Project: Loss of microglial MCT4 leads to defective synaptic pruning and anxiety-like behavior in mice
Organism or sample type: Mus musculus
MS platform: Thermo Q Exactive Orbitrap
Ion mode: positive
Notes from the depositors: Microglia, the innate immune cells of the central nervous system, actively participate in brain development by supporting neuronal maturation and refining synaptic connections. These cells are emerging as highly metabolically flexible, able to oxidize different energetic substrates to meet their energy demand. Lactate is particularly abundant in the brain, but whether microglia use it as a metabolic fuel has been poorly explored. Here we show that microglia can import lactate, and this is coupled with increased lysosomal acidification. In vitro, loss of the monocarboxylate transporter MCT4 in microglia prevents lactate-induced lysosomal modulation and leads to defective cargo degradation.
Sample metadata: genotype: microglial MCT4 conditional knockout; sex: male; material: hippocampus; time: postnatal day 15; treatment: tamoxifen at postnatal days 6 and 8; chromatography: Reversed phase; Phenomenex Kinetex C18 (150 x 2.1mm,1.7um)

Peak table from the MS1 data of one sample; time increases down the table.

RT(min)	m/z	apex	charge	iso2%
0.55	98.509	6.8e4	-	-
0.55	90.524	4.7e4	-	-
0.55	154.486	4.5e4	-	-
0.55	232.961	4.4e4	-	-
0.55	90.008	1.8e5	-	-
0.55	168.920	1.2e5	-	-
0.55	112.520	4.3e4	-	-
0.55	187.964	3.7e4	-	-
0.55	211.169	2.9e4	-	-
0.56	100.033	1.5e5	-	-
0.56	93.602	1.5e5	-	-
0.56	102.115	1.1e5	-	-
0.56	265.145	1.0e5	-	-
0.56	85.089	7.3e4	-	-
0.56	79.498	5.0e4	-	-
0.56	182.996	4.9e4	-	-
0.56	135.970	4.5e4	-	-
0.56	174.977	4.3e4	-	-
0.56	303.884	4.1e4	-	-
0.56	125.964	4.0e4	-	-
0.56	159.102	3.7e4	-	-
0.56	211.133	3.3e4	-	-
0.56	371.036	3.2e4	-	-
0.56	100.051	3.2e4	-	-
0.56	259.894	3.2e4	-	-
0.56	227.011	3.1e4	-	-
0.56	181.988	3.5e5	-	-
0.56	112.967	2.7e5	-	-
0.56	68.993	2.6e5	-	-
0.56	140.962	1.8e5	-	-
0.56	183.986	1.3e5	-	-
0.56	158.972	1.2e5	-	-
0.56	133.975	1.1e5	-	-
0.56	305.148	1.0e5	-	-
0.56	89.008	9.7e4	-	-
0.56	130.978	7.1e4	-	-
0.56	181.015	4.9e4	-	-
0.56	246.862	4.7e4	-	-
0.56	444.807	4.3e4	-	-
0.56	168.010	3.4e4	-	-
0.56	122.019	3.3e4	-	-
0.56	372.882	3.1e4	-	-
0.56	150.996	2.7e4	-	-
0.57	208.087	4.6e5	-	-
0.57	112.112	2.1e5	-	-
0.57	210.085	1.7e5	-	-
0.57	305.900	1.3e5	-	-
0.57	65.073	1.1e5	-	-
0.57	182.977	1.1e5	-	-
0.57	182.979	9.9e4	-	-
0.57	160.181	8.1e4	-	-
0.57	141.953	5.1e4	-	-
0.57	300.920	4.6e4	-	-
0.57	404.816	4.3e4	-	-
0.57	330.916	3.7e4	-	-
0.58	202.228	1.1e5	-	-
0.58	188.212	5.5e4	-	-
0.58	97.040	4.4e4	-	-
0.58	98.961	4.1e4	-	-
0.58	98.016	9.4e4	-	-
0.58	141.965	4.9e4	-	-
0.58	143.981	4.6e4	-	-
0.58	131.980	3.8e4	-	-
0.59	323.926	1.9e5	-	-
0.59	282.900	1.1e5	-	-
0.59	298.963	1.0e5	-	-
0.59	182.992	9.3e4	-	-
0.59	385.897	5.3e4	-	-
0.59	111.024	4.8e4	-	-
0.59	112.520	4.6e4	-	-
0.59	266.927	4.6e4	-	-
0.59	265.016	5.9e5	-	-
0.59	242.000	5.8e5	-	-
0.59	101.025	5.4e5	-	-
0.59	95.546	4.9e5	-	-
0.59	111.010	3.6e5	-	-
0.59	114.559	3.4e5	-	-
0.59	203.007	3.4e5	-	-
0.59	103.050	3.3e5	-	-
0.59	273.949	3.1e5	-	-
0.59	84.038	3.0e5	-	-
0.59	165.051	3.0e5	-	-
0.59	74.034	2.6e5	-	-
0.59	142.052	2.5e5	-	-
0.59	90.009	2.5e5	-	-
0.59	272.942	2.1e5	-	-
0.59	165.068	2.0e5	-	-
0.59	267.013	1.8e5	-	-
0.59	149.598	1.7e5	-	-
0.59	142.035	1.4e5	-	-
0.59	179.991	1.4e5	-	-
0.59	86.993	1.2e5	-	-
0.59	119.036	1.1e5	-	-
0.59	155.502	1.0e5	-	-
0.59	126.595	9.9e4	-	-
0.59	156.014	8.8e4	-	-
0.59	86.097	8.6e4	-	-
0.59	96.535	8.2e4	-	-
0.59	180.062	7.7e4	-	-
0.59	68.982	6.4e4	-	-
0.59	249.012	6.1e4	-	-
0.60	91.543	5.4e5	-	-
0.60	74.032	4.4e5	-	-
0.60	223.989	2.6e5	-	-
0.60	105.003	2.2e5	-	-
0.60	244.947	1.7e5	-	-
0.60	120.033	1.7e5	-	-
0.60	71.530	1.4e5	-	-
0.60	243.997	1.3e5	-	-
0.60	80.034	7.1e4	-	-
0.60	92.541	6.9e4	-	-
0.60	225.996	5.9e4	-	-
0.60	182.962	5.6e4	-	-
0.60	239.967	2.2e5	-	-
0.60	204.957	1.7e5	-	-
0.60	257.977	1.5e5	-	-
0.60	280.993	1.4e5	-	-
0.60	109.076	1.4e5	-	-
0.60	299.964	9.8e4	-	-
0.60	159.149	8.2e4	-	-
0.60	161.970	7.8e4	-	-
0.60	101.509	4.8e4	-	-
0.61	144.102	1.8e5	-	-
0.61	149.953	1.2e5	-	-
0.61	350.888	7.0e4	-	-
0.61	167.964	4.0e4	-	-
0.61	121.069	4.5e5	-	-
0.61	133.097	4.4e5	-	-
0.61	188.176	4.1e5	-	-
0.61	247.038	4.0e5	-	-
0.61	227.114	3.7e5	-	-
0.61	298.097	3.2e5	-	-
0.61	129.102	2.9e5	-	-
0.61	116.071	2.9e5	-	-
0.61	198.087	1.7e5	-	-
0.61	241.130	1.6e5	-	-
0.61	200.076	1.5e5	-	-
0.61	224.103	1.3e5	-	-
0.61	98.509	8.1e4	-	-
0.62	161.129	5.6e5	-	-
0.62	110.071	4.2e5	-	-
0.62	236.907	3.6e5	-	-
0.62	112.555	3.0e5	-	-
0.62	185.069	2.1e5	-	-
0.62	288.919	2.0e5	-	-
0.62	229.155	1.3e5	-	-
0.62	65.061	9.9e4	-	-
0.62	70.065	6.6e4	-	-
0.63	304.895	5.3e5	-	-
0.63	200.041	4.3e5	-	-
0.63	472.817	4.2e5	-	-
0.63	205.155	4.1e5	-	-
0.63	388.856	3.4e5	-	-
0.63	404.830	3.3e5	-	-
0.63	194.033	3.3e5	-	-
0.63	197.101	2.6e5	-	-
0.63	252.881	2.3e5	-	-
0.63	598.837	2.3e5	-	-
0.63	372.882	2.2e5	-	-
0.63	246.181	2.2e5	-	-
0.63	540.805	2.0e5	-	-
0.63	220.935	1.6e5	-	-
0.63	196.878	1.4e5	-	-
0.63	284.137	1.3e5	-	-
0.63	698.772	5.7e5	-	-
0.63	782.734	5.2e5	-	-
0.63	530.849	5.0e5	-	-
0.63	614.811	4.8e5	-	-
0.63	352.816	4.7e5	-	-
0.63	564.796	4.5e5	-	-
0.63	480.834	4.3e5	-	-
0.63	231.989	4.2e5	-	-
0.63	648.757	4.0e5	-	-
0.63	268.855	3.8e5	-	-
0.63	446.888	3.8e5	-	-
0.63	766.759	3.1e5	-	-
0.63	213.075	3.0e5	-	-
0.63	328.885	2.9e5	-	-
0.63	235.057	2.8e5	-	-
0.63	682.798	2.7e5	-	-
0.63	488.791	2.7e5	-	-
0.63	716.745	2.5e5	-	-
0.63	201.089	2.5e5	-	-
0.63	396.872	2.5e5	-	-
0.63	108.949	2.2e5	-	-
0.63	420.804	2.1e5	-	-
0.63	556.779	1.9e5	-	-
0.63	251.031	1.8e5	-	-
0.63	367.964	1.6e5	-	-
0.63	504.765	1.5e5	-	-
0.63	464.860	1.4e5	-	-
0.63	299.976	1.1e5	-	-
0.63	176.937	9.6e4	-	-
0.64	580.769	5.6e5	-	-
0.64	79.990	5.2e5	-	-
0.64	265.112	3.7e5	-	-
0.64	151.951	4.4e5	-	-
0.64	110.522	3.3e5	-	-
0.65	176.123	2.8e5	-	-
0.65	72.068	1.7e5	-	-
0.65	430.012	5.8e5	-	-
0.65	170.093	5.7e5	-	-
0.65	399.144	5.1e5	-	-
0.65	416.003	5.1e5	-	-
0.65	231.064	5.0e5	-	-
0.65	214.059	4.6e5	-	-
0.65	152.032	4.5e5	-	-
0.65	419.088	4.2e5	-	-
0.65	207.998	4.0e5	-	-
0.65	576.977	3.8e5	-	-
0.65	326.949	3.2e5	-	-
0.65	456.084	3.2e5	-	-
0.65	304.997	3.2e5	-	-
0.65	326.979	3.2e5	-	-
0.65	451.994	3.0e5	-	-
0.65	224.027	2.9e5	-	-
0.65	332.029	2.9e5	-	-
0.65	180.506	2.7e5	-	-
0.66	561.003	5.7e5	-	-
0.66	525.043	5.4e5	-	-
0.66	331.070	5.4e5	-	-
0.66	123.515	5.3e5	-	-
0.66	509.089	5.2e5	-	-
0.66	127.022	4.6e5	-	-
0.66	539.052	4.4e5	-	-
0.66	545.087	4.2e5	-	-
0.66	74.024	4.0e5	-	-
0.66	554.985	3.9e5	-	-
0.66	811.033	3.8e5	-	-
0.66	131.047	3.8e5	-	-
0.66	789.049	3.7e5	-	-
0.66	555.026	3.6e5	-	-
0.66	544.102	3.5e5	-	-
0.66	686.018	3.3e5	-	-
0.66	325.092	3.2e5	-	-
0.66	795.059	3.2e5	-	-
0.66	545.029	3.0e5	-	-
0.66	272.091	2.9e5	-	-
0.66	288.095	2.7e5	-	-
0.66	82.065	2.5e5	-	-
0.66	216.063	1.9e5	-	-
0.66	420.072	5.5e5	-	-
0.66	345.983	5.1e5	-	-
0.66	795.115	4.6e5	-	-
0.66	279.048	4.1e5	-	-
0.66	289.079	3.6e5	-	-
0.66	789.083	3.4e5	-	-
0.66	173.495	3.4e5	-	-
0.66	309.088	3.4e5	-	-
0.66	143.049	3.3e5	-	-
0.66	229.085	3.2e5	-	-
0.66	489.114	3.2e5	-	-
0.66	330.010	3.0e5	-	-
0.66	283.045	2.7e5	-	-
0.66	288.983	2.6e5	-	-
0.66	110.027	2.3e5	-	-
0.66	112.007	2.2e5	-	-
0.66	223.006	1.7e5	-	-
0.67	452.009	4.6e5	-	-
0.67	295.057	3.6e5	-	-
0.67	167.048	3.5e5	-	-
0.67	507.121	3.3e5	-	-
0.67	127.019	2.9e5	-	-
0.67	121.012	2.3e5	-	-
0.67	445.975	2.3e5	-	-
0.67	237.971	2.0e5	-	-
0.67	193.033	1.9e5	-	-
0.67	447.067	1.4e5	-	-
0.67	115.050	5.5e5	-	-
0.67	404.088	4.3e5	-	-
0.67	276.119	3.9e5	-	-
0.67	298.993	2.5e5	-	-
0.67	186.131	2.1e5	-	-
0.67	223.966	1.7e5	-	-
0.68	326.994	5.4e5	-	-
0.68	204.996	5.4e5	-	-
0.68	324.059	5.4e5	-	-
0.68	192.025	2.3e5	-	-
0.68	218.973	1.5e5	-	-
0.68	274.092	5.3e5	-	-
0.68	246.022	3.2e5	-	-
0.68	259.092	2.8e5	-	-
0.68	237.956	2.5e5	-	-
0.68	256.944	2.2e5	-	-
0.68	326.010	2.0e5	-	-
0.68	120.966	2.0e5	-	-
0.69	325.043	5.0e5	-	-
0.69	318.945	2.3e5	-	-
0.69	88.023	1.9e5	-	-
0.69	243.074	1.5e5	-	-
0.69	101.060	1.2e5	-	-
0.70	242.087	5.9e5	-	-
0.70	282.120	5.3e5	-	-
0.70	187.108	5.2e5	-	-
0.70	233.113	5.1e5	-	-
0.70	474.069	4.4e5	-	-
0.70	231.098	4.4e5	-	-
0.70	224.128	4.3e5	-	-
0.70	148.097	4.0e5	-	-
0.70	137.516	3.9e5	-	-
0.70	189.040	3.6e5	-	-
0.70	496.108	3.6e5	-	-
0.70	387.010	3.3e5	-	-
0.70	193.068	3.1e5	-	-
0.70	459.987	3.0e5	-	-
0.70	174.088	2.5e5	-	-
0.70	250.086	2.1e5	-	-
0.70	224.077	2.0e5	-	-
0.70	144.102	1.6e5	-	-
0.71	245.077	5.9e5	-	-
0.71	233.059	5.4e5	-	-
0.71	400.157	5.3e5	-	-
0.71	245.161	4.8e5	-	-
0.71	104.053	4.7e5	-	-
0.71	163.054	4.3e5	-	-
0.71	262.165	4.2e5	-	-
0.71	76.022	4.1e5	-	-
0.71	95.013	4.0e5	-	-
0.71	307.083	3.8e5	-	-
0.71	177.523	3.8e5	-	-
0.71	449.110	3.7e5	-	-
0.71	256.103	3.7e5	-	-
0.71	85.028	3.6e5	-	-
0.71	278.125	3.4e5	-	-
0.71	135.049	3.4e5	-	-
0.71	487.025	3.3e5	-	-
0.71	362.010	3.2e5	-	-
0.71	119.036	3.1e5	-	-
0.71	195.521	3.1e5	-	-
0.71	166.073	2.8e5	-	-
0.71	189.087	2.7e5	-	-
0.71	265.085	2.6e5	-	-
0.71	196.013	2.5e5	-	-
0.71	203.139	2.3e5	-	-
0.71	267.059	2.2e5	-	-
0.71	390.034	2.1e5	-	-
0.71	97.028	2.0e5	-	-
0.71	190.071	1.8e5	-	-
0.71	208.133	1.8e5	-	-
0.71	166.015	1.6e5	-	-
0.71	352.055	1.6e5	-	-
0.71	210.061	1.5e5	-	-
0.71	76.020	1.5e5	-	-
0.71	368.029	1.4e5	-	-
0.71	84.081	1.1e5	-	-
0.71	218.139	5.0e5	-	-
0.71	157.010	4.5e5	-	-
0.71	260.992	3.3e5	-	-
0.71	91.027	2.5e5	-	-
0.71	354.989	2.4e5	-	-
0.71	397.987	1.4e5	-	-
0.72	102.536	5.0e5	-	-
0.72	140.011	4.0e5	-	-
0.72	265.951	3.3e5	-	-
0.72	235.993	2.8e5	-	-
0.72	284.134	2.2e5	-	-
0.72	153.066	1.8e5	-	-
0.72	170.961	1.7e5	-	-
0.72	369.963	1.6e5	-	-
0.72	221.004	1.6e5	-	-
0.72	339.057	1.1e5	-	-
0.72	143.071	7.5e4	-	-
0.72	213.983	4.1e5	-	-
0.72	306.978	2.3e5	-	-
0.72	163.956	1.5e5	-	-
0.72	367.150	1.2e5	-	-
0.73	90.008	1.9e5	-	-
0.73	195.029	1.1e5	-	-
0.73	370.994	1.0e5	-	-
0.73	80.948	9.8e4	-	-
0.73	99.014	4.9e5	-	-
0.73	88.076	4.4e5	-	-
0.73	229.907	1.7e5	-	-
0.73	215.980	1.5e5	-	-
0.73	140.996	1.2e5	-	-
0.73	192.024	1.1e5	-	-
0.73	243.027	1.1e5	-	-
0.73	140.523	9.8e4	-	-
0.73	302.018	9.4e4	-	-
0.73	149.033	8.1e4	-	-
0.73	270.933	7.8e4	-	-
0.73	229.032	7.2e4	-	-
0.73	222.012	7.0e4	-	-
0.73	334.949	6.7e4	-	-
0.74	86.026	3.3e5	-	-
0.74	106.539	2.7e5	-	-
0.74	283.019	2.3e5	-	-
0.74	368.978	1.4e5	-	-
0.74	106.023	1.3e5	-	-
0.74	296.056	1.2e5	-	-
0.74	200.041	8.6e4	-	-
0.74	254.045	6.8e4	-	-
0.74	172.004	6.4e4	-	-
0.74	134.040	5.3e5	-	-
0.74	211.039	2.7e5	-	-
0.74	123.060	2.7e5	-	-
0.74	126.537	2.3e5	-	-
0.74	123.052	2.1e5	-	-
0.74	349.934	1.9e5	-	-
0.74	239.936	1.5e5	-	-
